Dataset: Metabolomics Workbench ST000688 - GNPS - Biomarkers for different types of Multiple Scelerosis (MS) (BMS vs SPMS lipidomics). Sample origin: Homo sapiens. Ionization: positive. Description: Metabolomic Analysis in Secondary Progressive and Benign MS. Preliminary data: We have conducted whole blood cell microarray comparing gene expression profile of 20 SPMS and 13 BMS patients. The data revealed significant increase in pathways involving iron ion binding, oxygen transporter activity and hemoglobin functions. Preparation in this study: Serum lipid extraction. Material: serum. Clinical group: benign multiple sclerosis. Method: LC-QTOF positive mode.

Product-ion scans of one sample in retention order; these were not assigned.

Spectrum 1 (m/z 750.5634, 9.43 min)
88.113 <175>  183.175 <123>  239.237 <87>  257.212 <68>
439.379 <582>  451.377 <98>  453.395 <332>  463.380 <71>
467.413 <191>  477.396 <288>  479.409 <98>  491.411 <138>
493.422 <125>  495.442 <1000>  507.442 <80>  519.444 <76>
521.454 <54>  522.520 <52>  523.472 <50>  533.457 <111>
535.474 <59>  549.492 <111>  561.489 <105>  563.497 <54>
575.507 <149>  589.523 <70>  733.588 <51>  750.560 <981>

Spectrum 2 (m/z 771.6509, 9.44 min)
133.099 <9>  184.074 <76>  250.259 <12>  259.207 <15>
287.239 <6>  315.270 <10>  467.389 <12>  467.414 <18>
489.381 <12>  493.423 <21>  495.447 <23>  515.413 <37>
517.430 <13>  543.440 <32>  571.468 <22>  573.494 <40>
599.499 <18>  711.403 <10>  753.644 <73>  753.757 <10>
768.590 <5>  769.197 <5>  771.651 <1000>

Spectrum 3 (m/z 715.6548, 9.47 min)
95.085 <6>  183.174 <16>  185.187 <5>  414.364 <5>
439.378 <35>  440.381 <139>  441.383 <214>  442.388 <118>
468.413 <23>  469.410 <20>  469.444 <7>  470.419 <25>
495.444 <17>  495.869 <6>  496.443 <115>  497.446 <242>
498.448 <227>  524.472 <7>  525.475 <38>  526.479 <24>
553.507 <31>  554.507 <25>  715.654 <1000>

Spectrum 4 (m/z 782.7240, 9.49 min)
88.113 <90>  184.072 <1000>  264.267 <25>  439.379 <69>
461.359 <41>  495.444 <26>  521.456 <105>  543.437 <115>
577.519 <39>  599.498 <146>  723.494 <191>  723.550 <35>
743.617 <536>  782.722 <269>

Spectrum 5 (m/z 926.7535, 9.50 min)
184.074 <10>  261.220 <7>  313.272 <32>  317.249 <7>
335.259 <8>  339.286 <24>  371.232 <8>  573.486 <28>
577.519 <175>  591.495 <9>  591.517 <8>  599.500 <19>
603.535 <9>  609.464 <21>  627.473 <182>  635.484 <23>
653.490 <235>  744.624 <9>  810.593 <8>  819.644 <57>
855.739 <33>  855.777 <7>  866.569 <17>  867.625 <28>
891.721 <159>  908.867 <7>  909.734 <39>  926.758 <1000>

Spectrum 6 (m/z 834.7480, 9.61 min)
88.074 <30>  88.113 <63>  146.980 <35>  184.073 <470>
185.074 <34>  186.078 <36>  264.271 <85>  523.472 <1000>
535.446 <54>  547.469 <40>  549.485 <121>  551.501 <41>
561.341 <55>  561.446 <54>  575.498 <103>  575.516 <54>
577.521 <89>  603.524 <21>  603.540 <28>  617.396 <22>
629.544 <36>  651.531 <230>  651.583 <100>  775.523 <303>
775.577 <86>  817.696 <280>  831.903 <33>  832.050 <25>

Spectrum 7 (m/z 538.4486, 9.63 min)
69.071 <25>  81.070 <28>  93.069 <22>  95.084 <19>
109.099 <21>  119.082 <29>  121.099 <24>  123.114 <26>
133.102 <21>  137.131 <16>  146.105 <28>  158.106 <17>
175.146 <20>  203.176 <21>  224.146 <20>  235.142 <46>
249.164 <31>  270.228 <16>  281.045 <33>  290.203 <17>
318.223 <18>  336.281 <24>  358.254 <25>  400.315 <20>
414.328 <20>  428.331 <21>  536.691 <35>  538.449 <1000>

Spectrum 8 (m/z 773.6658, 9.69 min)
149.130 <5>  163.145 <7>  184.071 <72>  185.076 <5>
233.225 <5>  257.213 <12>  261.220 <55>  285.241 <6>
313.276 <5>  317.247 <5>  443.391 <17>  481.422 <5>
491.408 <9>  493.426 <11>  495.437 <129>  499.450 <15>
503.396 <5>  517.423 <69>  545.457 <8>  573.483 <67>
601.522 <7>  731.585 <7>  755.653 <92>  773.661 <1000>

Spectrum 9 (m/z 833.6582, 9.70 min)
184.072 <44>  185.075 <7>  529.422 <15>  628.547 <6>
649.524 <6>  650.523 <27>  650.579 <14>  773.674 <8>
774.520 <47>  774.579 <34>  816.665 <13>  816.779 <15>
830.864 <7>  833.659 <1000>

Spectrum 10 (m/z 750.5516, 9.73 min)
88.113 <140>  95.085 <13>  123.117 <23>  137.132 <14>
183.173 <53>  211.202 <43>  239.235 <36>  239.253 <12>
313.270 <14>  337.275 <18>  439.379 <25>  453.424 <54>
465.920 <21>  467.409 <566>  495.440 <598>  523.474 <525>
551.505 <72>  701.689 <21>  715.657 <42>  732.771 <26>
733.593 <38>  750.559 <1000>

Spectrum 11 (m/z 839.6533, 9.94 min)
184.072 <21>  236.238 <7>  262.253 <12>  264.266 <30>
265.270 <7>  299.248 <6>  336.326 <6>  535.472 <11>
547.467 <14>  556.543 <6>  557.456 <9>  558.562 <25>
559.470 <8>  559.559 <24>  561.489 <13>  563.503 <11>
597.488 <21>  599.499 <24>  617.516 <15>  741.632 <11>
762.501 <11>  774.542 <13>  781.560 <7>  792.546 <11>
821.706 <30>  833.711 <23>  836.941 <8>  839.652 <1000>

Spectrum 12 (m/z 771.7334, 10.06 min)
184.072 <34>  468.411 <26>  469.414 <44>  470.418 <29>
495.439 <136>  496.443 <628>  497.446 <1000>  498.449 <687>
524.471 <59>  525.477 <82>  526.480 <106>  551.500 <44>
552.505 <191>  553.508 <433>  554.511 <456>

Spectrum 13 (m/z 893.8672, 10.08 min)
88.112 <951>  116.145 <511>  313.272 <326>  521.448 <329>
549.482 <1000>  573.477 <290>  575.502 <327>  576.514 <255>
577.521 <396>  578.518 <594>  580.526 <360>  597.485 <463>
603.524 <335>  604.537 <261>  605.539 <682>  606.539 <261>
621.426 <227>  621.487 <567>  623.508 <544>  648.455 <232>
791.572 <192>  816.622 <195>  828.674 <196>  833.645 <219>
835.688 <219>  858.728 <311>  876.771 <292>  877.719 <623>

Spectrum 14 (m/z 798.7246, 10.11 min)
184.073 <64>  184.177 <5>  185.179 <6>  468.411 <25>
495.431 <36>  496.448 <89>  497.446 <118>  498.453 <167>
499.452 <72>  516.403 <7>  521.455 <10>  522.459 <43>
523.463 <167>  524.465 <203>  525.471 <119>  551.491 <41>
552.494 <39>  553.499 <25>  577.522 <11>  578.524 <67>
579.526 <119>  580.530 <128>  581.534 <104>  780.748 <13>
798.736 <1000>

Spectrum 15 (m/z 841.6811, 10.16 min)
184.073 <31>  236.237 <166>  237.245 <65>  262.252 <279>
263.256 <149>  264.268 <168>  265.271 <132>  287.238 <29>
364.360 <26>  537.488 <48>  549.490 <32>  558.555 <133>
559.465 <25>  559.566 <159>  563.497 <36>  573.494 <66>
584.578 <87>  585.489 <54>  585.579 <339>  586.599 <25>
587.596 <175>  599.502 <64>  601.528 <40>  613.604 <51>
823.717 <78>  839.104 <94>  841.670 <1000>

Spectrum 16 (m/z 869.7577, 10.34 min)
261.219 <15>  264.267 <61>  265.270 <30>  525.465 <10>
543.477 <15>  587.502 <35>  587.590 <10>  589.516 <26>
591.531 <28>  599.500 <92>  601.515 <16>  603.529 <10>
612.604 <23>  613.523 <13>  613.609 <65>  627.532 <11>
851.748 <57>  866.927 <10>  869.750 <1000>

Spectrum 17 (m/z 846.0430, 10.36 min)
184.073 <59>  263.231 <100>  264.268 <180>  265.270 <199>
266.271 <74>  547.471 <748>  548.474 <47>  549.486 <1000>
551.506 <106>  571.471 <48>  572.480 <48>  573.487 <779>
575.504 <737>  577.518 <80>  587.593 <126>  588.586 <85>
588.604 <89>  589.602 <106>  600.500 <37>  601.519 <525>
603.534 <74>  758.579 <74>  811.716 <100>  827.706 <301>
828.716 <43>  828.841 <145>  828.871 <43>  829.724 <253>

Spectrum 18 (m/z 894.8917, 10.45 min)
262.253 <137>  264.269 <887>  368.390 <22>  392.389 <79>
612.506 <33>  612.608 <163>  614.521 <22>  614.624 <1000>
624.505 <27>  883.778 <56>  891.871 <23>  891.974 <50>

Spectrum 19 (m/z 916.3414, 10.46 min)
610.874 <44>  611.880 <521>  612.887 <467>  613.892 <176>
614.896 <21>  894.765 <17>  916.343 <1000>

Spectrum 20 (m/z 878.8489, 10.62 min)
265.253 <28>  266.256 <23>  575.505 <53>  576.508 <188>
577.517 <516>  578.523 <955>  579.526 <1000>  580.537 <162>
581.541 <167>  603.536 <214>  604.539 <717>  605.542 <834>
606.554 <26>  607.558 <29>  861.782 <82>  875.978 <28>

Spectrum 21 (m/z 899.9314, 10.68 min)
264.269 <64>  575.501 <49>  576.512 <46>  577.521 <139>
578.522 <71>  592.543 <61>  599.502 <214>  600.507 <392>
601.518 <686>  602.520 <520>  603.534 <374>  604.536 <91>
616.634 <62>  617.549 <114>  625.520 <49>  626.518 <95>
627.535 <56>  629.554 <45>  881.792 <56>  882.762 <253>
883.779 <148>  896.779 <1000>

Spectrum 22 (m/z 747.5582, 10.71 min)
97.108 <6>  121.099 <6>  135.115 <7>  147.114 <10>
149.130 <6>  161.131 <15>  175.149 <10>  184.071 <14>
189.161 <8>  205.193 <6>  217.190 <9>  229.194 <8>
245.230 <12>  247.240 <6>  257.224 <8>  259.240 <12>
273.256 <7>  319.194 <190>  337.204 <56>  369.350 <261>
379.214 <88>  379.281 <52>  687.522 <6>  745.157 <7>
747.558 <1000>

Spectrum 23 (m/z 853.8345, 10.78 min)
551.502 <315>  552.506 <580>  579.533 <480>  580.538 <1000>
608.568 <25>

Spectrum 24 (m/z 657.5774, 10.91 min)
135.116 <57>  147.115 <62>  149.129 <28>  161.132 <77>
175.148 <43>  233.227 <39>  243.209 <44>  247.241 <36>
257.225 <47>  259.240 <37>  261.259 <28>  287.273 <40>
288.272 <29>  289.271 <1000>  369.352 <640>  655.501 <38>

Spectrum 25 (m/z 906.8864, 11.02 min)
265.252 <21>  549.488 <24>  577.520 <450>  579.535 <57>
605.550 <1000>  607.565 <794>  633.582 <481>  889.824 <25>
903.926 <21>

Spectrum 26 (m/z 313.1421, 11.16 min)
67.055 <20>  71.090 <26>  91.055 <741>  95.089 <26>
121.026 <37>  144.984 <26>  147.117 <22>  149.023 <1000>
192.843 <24>  205.084 <186>  226.986 <29>  239.073 <26>
253.108 <32>  253.222 <45>  271.227 <25>  295.190 <26>
295.236 <22>  313.142 <148>

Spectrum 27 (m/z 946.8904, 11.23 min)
263.238 <10>  439.406 <7>  547.471 <18>  549.489 <6>
561.487 <14>  575.504 <97>  577.518 <43>  578.523 <7>
579.523 <8>  589.518 <15>  603.534 <24>  605.547 <23>
617.552 <8>  633.577 <7>  645.580 <29>  647.598 <97>
649.614 <135>  659.596 <13>  661.615 <22>  673.612 <138>
675.628 <54>  687.624 <7>  689.645 <12>  701.642 <10>
703.650 <11>  929.849 <8>  943.813 <14>  946.880 <1000>

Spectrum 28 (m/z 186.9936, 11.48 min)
55.056 <43>  60.081 <37>  67.935 <25>  85.945 <60>
88.022 <84>  104.992 <1000>  110.950 <36>  113.941 <28>
123.081 <29>  127.075 <26>  127.956 <397>  145.096 <89>
145.967 <80>  169.083 <28>  169.119 <30>  169.965 <490>
170.084 <22>  172.098 <52>  186.994 <288>

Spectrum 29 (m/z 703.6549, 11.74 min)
125.002 <7>  149.024 <15>  184.072 <341>  265.252 <9>
558.892 <8>  607.907 <8>  643.709 <17>  685.575 <14>
686.509 <8>  703.658 <1000>

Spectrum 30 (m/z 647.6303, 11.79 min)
57.072 <6>  71.086 <11>  85.101 <6>  113.132 <6>
645.628 <12>  647.634 <1000>

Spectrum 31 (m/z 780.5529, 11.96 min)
146.981 <13>  184.073 <14>  465.239 <5>  575.505 <26>
597.487 <104>  721.482 <128>  745.629 <10>  780.554 <1000>

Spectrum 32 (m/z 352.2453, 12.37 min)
74.098 <1000>  86.097 <25>  88.113 <31>  352.242 <276>
